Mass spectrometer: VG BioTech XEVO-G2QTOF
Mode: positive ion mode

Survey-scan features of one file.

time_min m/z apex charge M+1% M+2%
3.88 284.123 3.6e2 - - -
3.88 425.154 6.3e2 - - -
3.88 572.262 5.2e2 - - -
3.88 123.080 4.4e2 - - -
3.89 158.003 6.4e2 - - -
3.89 169.978 4.9e2 - - -
3.89 130.009 3.7e2 - - -
3.89 466.113 5.2e2 - - -
3.89 535.152 4.0e2 - - -
3.89 111.024 3.8e2 - - -
3.90 177.055 1.0e3 - - -
3.90 572.270 4.2e2 - - -
3.90 449.099 6.3e2 - - -
3.90 535.143 7.8e2 - - -
3.90 429.172 4.0e2 - - -
3.91 343.083 5.3e2 - - -
3.91 449.118 5.1e2 - - -
3.91 650.194 4.5e2 - - -
3.91 169.976 4.1e2 - - -
3.91 563.148 3.6e2 - - -
3.92 563.156 6.1e2 - - -
3.92 301.035 5.0e2 - - -
3.92 581.161 4.6e2 - - -
3.92 425.157 3.7e2 - - -
3.92 483.203 4.7e2 1 49 -
3.92 225.152 6.7e2 - - -
3.92 449.111 4.4e2 - - -
3.92 429.165 4.0e2 - - -
3.92 224.164 5.0e2 - - -
3.92 186.958 3.9e2 - - -
3.93 628.175 4.2e2 - - -
3.93 466.116 8.3e2 - - -
3.93 916.240 4.8e2 - - -
3.93 207.141 7.5e2 - - -
3.94 158.008 4.2e2 - - -
3.94 182.987 3.7e2 - - -
3.94 370.245 4.8e2 - - -
3.94 128.949 4.7e2 - - -
3.94 371.207 7.1e2 1 27 -
3.94 137.099 4.1e2 - - -
3.95 627.167 6.9e2 - - -
3.95 158.002 5.3e2 - - -
3.95 648.207 3.8e2 - - -
3.95 391.149 3.7e2 - - -
3.95 163.134 9.0e2 - - -
3.95 533.258 5.8e2 - - -
3.95 314.145 4.4e2 - - -
3.96 370.241 4.1e2 - - -
3.96 111.021 7.0e2 - - -
3.97 363.143 7.1e2 - - -
3.97 128.952 4.7e2 - - -
3.97 186.955 3.8e2 - - -
3.97 158.003 7.0e2 - - -
3.97 207.138 6.0e2 - - -
3.97 169.977 4.2e2 - - -
3.97 489.172 3.7e2 - - -
3.98 632.208 5.8e2 - - -
3.99 343.079 5.0e2 - - -
3.99 206.083 4.3e2 - - -
3.99 344.152 4.2e2 - - -
3.99 111.020 7.9e2 - - -
3.99 344.146 3.8e2 - - -
4.00 836.281 5.0e2 - - -
4.00 632.226 3.8e2 - - -
4.00 343.083 6.8e2 - - -
4.00 191.146 6.2e2 - - -
4.00 128.951 4.7e2 - - -
4.02 371.203 4.5e2 - - -
4.02 163.039 7.2e2 - - -
4.02 836.294 5.6e2 - - -
4.02 284.128 5.5e2 - - -
4.03 582.147 4.9e2 - - -
4.03 225.146 5.1e2 - - -
4.03 186.957 4.9e2 - - -
4.04 581.160 7.4e2 - - -
4.04 110.023 3.8e2 - - -
4.05 130.967 5.9e2 - - -
4.05 169.978 4.5e2 - - -
4.05 503.054 8.3e2 - - -
4.06 572.273 6.4e2 - - -
4.06 110.020 6.4e2 - - -
4.07 302.040 8.7e2 - - -
4.07 658.006 4.5e2 - - -
4.07 607.279 5.1e2 - - -
4.07 518.015 4.8e2 1 41 -
4.07 226.184 6.1e2 - - -
4.07 209.156 5.4e2 - - -
4.07 607.268 6.0e2 - - -
4.08 504.061 3.6e2 - - -
4.08 608.273 3.8e2 1 30 -
4.08 209.159 6.4e2 - - -
4.09 302.036 5.0e2 - - -
4.09 289.066 3.8e2 - - -
4.09 1070.349 3.7e2 1 61 -
4.09 227.165 4.6e2 - - -
4.09 207.139 3.7e2 - - -
4.09 130.968 4.0e2 - - -
4.10 452.118 6.9e2 - - -
4.10 207.134 3.8e2 - - -
4.10 182.986 3.7e2 - - -
4.10 305.060 9.1e2 - - -
4.11 133.101 7.9e2 - - -
4.11 467.101 7.4e2 - - -
4.11 448.099 9.9e2 - - -
4.11 110.020 5.3e2 - - -
4.11 447.098 5.1e2 - - -
4.11 371.206 4.7e2 - - -
4.11 450.066 3.6e2 - - -
4.12 137.096 5.5e2 - - -
4.12 447.091 6.1e2 - - -
4.13 285.041 4.8e2 - - -
4.13 666.219 3.8e2 - - -
4.14 193.159 4.9e2 - - -
4.15 175.148 5.8e2 - - -
4.15 839.282 3.6e2 - - -
4.15 840.300 3.6e2 - - -
4.15 452.113 4.8e2 - - -
4.16 839.302 5.8e2 - - -
4.16 304.055 4.7e2 - - -
4.17 821.291 8.2e2 1 43 -
4.17 169.978 4.3e2 - - -
4.19 613.196 5.0e2 1 40 -
4.19 671.159 4.9e2 1 32 -
4.19 821.276 3.6e2 - - -
4.19 836.285 3.8e2 - - -
4.20 653.148 6.3e2 - - -
4.20 315.139 3.7e2 - - -
4.20 596.172 4.2e2 - - -
4.20 465.112 4.1e2 - - -
4.20 158.003 7.8e2 - - -
4.21 581.206 1.0e3 - - -
4.21 834.277 9.3e2 - - -
4.21 595.182 7.8e2 - - -
4.21 465.105 6.0e2 - - -
4.21 169.976 5.0e2 - - -
4.21 130.008 4.6e2 - - -
4.22 835.271 5.2e2 1 45 -
4.22 163.039 4.0e2 - - -
4.22 451.110 3.8e2 - - -
4.22 128.951 4.1e2 - - -
4.22 465.099 5.5e2 - - -
4.23 130.967 5.5e2 - - -
4.23 301.033 4.8e2 - - -
4.23 186.957 3.6e2 - - -
4.24 450.120 8.5e2 - - -
4.25 581.214 5.9e2 - - -
4.25 287.058 3.8e2 - - -
4.25 705.225 7.0e2 - - -
4.26 552.107 7.0e2 - - -
4.26 163.040 6.3e2 - - -
4.26 186.955 3.8e2 - - -
4.26 210.153 5.5e2 - - -
4.26 163.037 4.3e2 - - -
4.27 405.125 4.0e2 - - -
4.27 225.146 3.7e2 - - -
4.27 158.003 6.2e2 - - -
4.27 236.141 6.1e2 - - -
4.27 141.091 3.7e2 - - -
4.28 151.113 7.4e2 - - -
4.28 372.213 4.4e2 - - -
4.28 511.191 4.1e2 - - -
4.28 611.158 5.5e2 - - -
4.29 629.179 9.5e2 - - -
4.29 197.118 5.0e2 - - -
4.29 207.138 4.1e2 - - -
4.29 493.192 4.8e2 - - -
4.29 511.198 7.9e2 - - -
4.29 128.951 4.3e2 - - -
4.29 591.147 4.3e2 1 31 -
4.29 530.206 4.2e2 - - -
4.30 637.176 6.4e2 - - -
4.30 530.214 5.5e2 1 38 -
4.30 133.101 5.1e2 - - -
4.30 255.157 3.6e2 - - -
4.31 237.146 4.3e2 - - -
4.31 611.159 5.2e2 - - -
4.31 197.115 4.3e2 - - -
4.31 501.218 3.8e2 - - -
4.31 650.238 4.7e2 - - -
4.31 255.166 3.6e2 - - -
4.31 251.129 3.7e2 - - -
4.32 638.159 6.3e2 1 37 -
4.32 611.179 4.4e2 - - -
4.32 650.225 5.0e2 - - -
4.32 629.190 3.8e2 - - -
4.32 409.165 3.8e2 - - -
4.32 638.177 4.9e2 1 40 -
4.33 656.176 4.4e2 - - -
4.33 655.184 5.3e2 - - -
4.33 158.005 4.8e2 - - -
4.33 254.152 6.7e2 - - -
4.34 628.175 4.7e2 - - -
4.34 186.957 3.6e2 - - -
4.34 650.232 5.0e2 1 29 26
4.35 511.195 5.7e2 - - -
4.35 484.208 4.7e2 1 25 -
4.35 288.058 9.1e2 - - -
4.35 110.019 3.9e2 - - -
4.36 405.130 7.8e2 1 32 -
4.36 141.094 3.8e2 - - -
4.37 416.264 1.0e3 1 24 -
4.37 254.157 5.0e2 - - -
4.37 450.113 7.9e2 - - -
4.37 173.132 5.6e2 - - -
4.37 149.132 5.4e2 - - -
4.38 169.978 4.6e2 - - -
4.38 409.152 7.2e2 - - -
4.38 405.127 4.5e2 - - -
4.40 110.021 4.8e2 - - -
4.41 375.244 3.7e2 - - -
4.41 787.196 4.2e2 - - -
4.41 479.116 1.0e3 1 41 -
4.41 469.146 4.4e2 - - -
4.42 158.003 7.8e2 - - -
4.42 375.237 5.3e2 - - -
4.43 318.067 5.1e2 - - -
4.43 787.220 4.0e2 1 66 -
4.43 744.728 3.8e2 - - -
4.43 744.932 6.6e2 - - -
4.43 141.090 4.8e2 - - -
4.44 610.169 6.4e2 - - -
4.44 416.262 4.1e2 - - -
4.44 745.133 4.0e2 - - -
4.44 147.932 3.7e2 - - -
4.44 745.337 3.7e2 - - -
4.44 650.201 4.3e2 - - -
4.45 141.095 3.8e2 - - -
4.45 409.164 6.9e2 - - -
4.45 210.158 5.7e2 - - -
4.45 744.736 4.1e2 - - -
4.45 449.107 7.3e2 - - -
4.45 650.227 4.0e2 - - -
4.46 835.279 6.6e2 - - -
4.46 610.180 4.4e2 - - -
4.46 745.136 5.3e2 - - -
4.46 583.218 4.3e2 - - -
4.46 317.062 7.3e2 - - -
4.46 210.163 3.7e2 - - -
4.47 511.193 3.8e2 - - -
4.47 449.102 5.7e2 - - -
4.47 565.207 4.9e2 - - -
4.48 271.060 1.0e3 - - -
4.48 565.217 4.2e2 - - -
4.49 837.284 4.0e2 - - -
4.49 186.957 3.9e2 - - -
4.49 128.951 4.8e2 - - -
4.49 511.201 3.8e2 - - -
4.49 149.045 3.6e2 - - -
4.50 631.202 5.1e2 - - -
4.50 435.116 4.8e2 - - -
4.50 130.965 3.9e2 - - -
4.51 649.205 6.3e2 - - -
4.51 416.262 1.0e3 1 35 -
4.51 449.110 8.7e2 1 28 -
4.51 424.124 3.9e2 - - -
4.52 594.307 7.6e2 - - -
4.52 649.217 9.9e2 - - -
4.52 594.326 4.9e2 - - -
4.52 173.133 7.0e2 - - -
4.52 149.133 9.4e2 - - -
4.53 393.185 6.6e2 - - -
4.53 410.167 6.3e2 - - -
4.53 649.208 8.3e2 - - -
4.53 163.149 4.9e2 - - -
4.53 757.197 3.8e2 - - -
4.53 134.105 1.0e3 - - -
4.53 110.021 5.1e2 - - -
4.53 594.300 6.6e2 - - -
4.53 417.269 4.8e2 - - -
4.54 210.157 6.6e2 - - -
4.54 636.262 6.0e2 1 56 -
4.54 135.079 5.1e2 - - -
4.54 424.116 4.6e2 - - -
4.54 835.264 8.1e2 - - -
4.54 411.171 6.2e2 - - -
4.54 650.220 3.6e2 - - -
4.54 135.081 5.0e2 - - -
4.54 778.272 4.6e2 - - -
4.54 410.169 6.6e2 - - -
4.54 649.223 6.2e2 - - -
4.54 405.131 4.0e2 - - -
4.55 594.314 4.0e2 1 38 -
4.55 158.004 6.8e2 - - -
4.55 464.137 4.6e2 - - -
4.56 135.117 4.5e2 - - -
4.56 777.273 6.0e2 - - -
4.57 835.294 4.9e2 - - -
4.58 706.234 6.5e2 1 36 -
4.58 301.072 4.8e2 - - -
4.58 409.163 4.3e2 - - -
4.58 836.285 4.9e2 - - -
4.58 158.006 4.1e2 - - -
4.59 706.225 7.6e2 - - -
4.60 650.226 4.9e2 - - -
4.60 535.108 6.8e2 - - -
4.60 128.951 4.7e2 - - -
4.61 464.123 6.2e2 - - -
4.61 745.222 3.8e2 - - -
4.61 608.295 5.2e2 - - -
4.61 163.040 4.4e2 - - -
4.62 834.255 4.3e2 - - -
4.62 608.285 4.2e2 - - -
4.62 112.019 4.3e2 - - -
4.62 236.146 4.2e2 - - -
4.62 705.222 4.5e2 - - -
4.62 130.009 3.9e2 - - -
4.63 158.001 6.0e2 - - -
4.64 209.155 3.6e2 - - -
4.64 648.223 8.0e2 - - -
4.65 423.114 4.7e2 - - -
4.65 630.210 6.6e2 1 45 -
4.65 777.250 4.5e2 - - -
4.65 604.259 5.2e2 - - -
4.65 119.087 6.2e2 - - -
4.66 649.220 6.0e2 - - -
4.66 631.202 4.8e2 - - -
4.66 450.108 6.5e2 - - -
4.66 777.263 4.9e2 - - -
4.66 169.978 4.1e2 - - -
4.67 130.967 5.3e2 - - -
4.67 186.958 3.8e2 - - -
4.67 650.221 4.4e2 - - -
4.67 191.143 9.5e2 - - -
4.67 236.143 4.4e2 - - -
4.68 158.004 7.1e2 - - -
4.68 634.228 7.8e2 1 27 -
4.68 535.209 3.7e2 1 45 -
4.71 173.153 4.2e2 - - -
4.71 834.283 1.0e3 - - -
4.71 514.289 4.3e2 - - -
4.71 527.194 4.6e2 - - -
4.71 175.149 4.0e2 - - -
4.72 545.206 8.2e2 - - -
4.72 834.268 1.0e3 1 40 -
4.72 643.173 3.6e2 - - -
4.72 630.210 4.7e2 - - -
4.73 835.284 4.0e2 - - -
4.73 169.980 3.7e2 - - -
4.73 630.205 6.3e2 1 54 -
4.74 509.181 3.8e2 - - -
4.74 565.224 3.8e2 - - -
4.74 820.304 5.1e2 - - -
4.74 449.114 4.3e2 - - -
4.75 630.196 5.2e2 1 38 -
4.75 457.212 4.3e2 1 28 -
4.75 186.958 3.9e2 - - -
4.75 705.230 3.8e2 - - -
4.76 237.148 4.5e2 - - -
4.76 449.107 4.0e2 1 19 -
4.76 634.227 4.6e2 - - -
4.76 820.272 1.0e3 1 52 -
4.77 560.399 5.7e2 - - -
4.77 158.004 7.4e2 - - -
4.77 237.153 5.5e2 - - -
4.77 169.978 5.1e2 - - -
4.77 209.155 4.3e2 - - -
4.77 820.301 1.0e3 1 21 -
4.78 509.182 5.1e2 - - -
4.78 112.018 5.2e2 - - -
4.79 560.396 5.1e2 - - -
4.79 128.952 4.5e2 - - -
4.79 651.217 7.3e2 - - -
4.79 820.301 5.7e2 - - -
4.79 661.240 5.2e2 - - -
4.79 158.002 4.4e2 - - -
4.80 110.021 5.0e2 - - -
4.80 661.251 7.4e2 - - -
4.80 663.233 6.8e2 - - -
4.80 663.260 6.7e2 - - -
4.81 651.207 4.9e2 - - -
4.81 763.278 5.6e2 - - -
4.81 650.207 9.0e2 - - -
4.81 763.257 8.0e2 - - -
4.81 527.201 4.0e2 - - -
4.82 527.189 3.7e2 - - -
4.82 837.270 7.4e2 - - -
4.82 567.212 5.6e2 - - -
4.83 690.226 7.6e2 - - -
4.83 449.240 4.1e2 1 28 -
4.83 449.109 4.4e2 - - -
4.83 543.769 4.1e2 - - -
4.83 837.286 8.1e2 1 23 -
4.83 519.212 4.9e2 - - -
4.83 400.361 4.5e2 - - -
4.84 819.263 7.8e2 - - -
4.84 690.217 5.0e2 - - -
4.84 400.356 4.0e2 - - -
4.84 449.229 5.6e2 - - -
4.85 563.415 5.5e2 - - -
4.85 169.978 4.2e2 - - -
4.85 519.207 7.2e2 - - -
4.85 449.234 4.8e2 - - -
4.85 467.247 5.7e2 1 31 -
4.85 820.273 6.2e2 - - -
4.85 519.201 5.9e2 - - -
4.85 567.218 6.7e2 - - -
4.85 543.765 3.7e2 - - -
4.85 837.265 3.6e2 - - -
4.86 836.256 4.2e2 - - -
4.86 819.295 9.6e2 - - -
